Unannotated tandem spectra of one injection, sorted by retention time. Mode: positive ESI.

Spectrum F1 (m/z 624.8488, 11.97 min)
622.030 100
226.951 34
216.922 21
623.033 16
540.006 14
158.963 14
90.977 8
218.918 7
200.952 4
477.986 4
455.983 4
352.897 4
393.972 2
558.019 2

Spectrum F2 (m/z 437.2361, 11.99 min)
437.236 100
90.977 7
435.216 6
299.123 4

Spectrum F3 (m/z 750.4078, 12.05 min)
709.381 100
711.381 54
710.383 50
712.383 16
216.921 5
226.952 5
713.390 3
158.963 3
200.951 2

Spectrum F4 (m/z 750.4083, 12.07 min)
709.380 100
710.384 55
711.380 51
712.383 21
226.952 5
216.921 5
713.387 3
693.361 2

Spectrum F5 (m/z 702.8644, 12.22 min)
226.951 100
158.963 27
362.927 13
430.914 6
90.976 5
294.939 5
227.956 5
200.950 2

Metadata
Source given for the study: Marine Sediment
Acquired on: impact
Sample: extract: 50% methanol; method: C18 RP-UHPLC, positive mode, Bruker maXis Impact; material: marine reef sediment
Study: SEED Sediment Samples Dec 2018
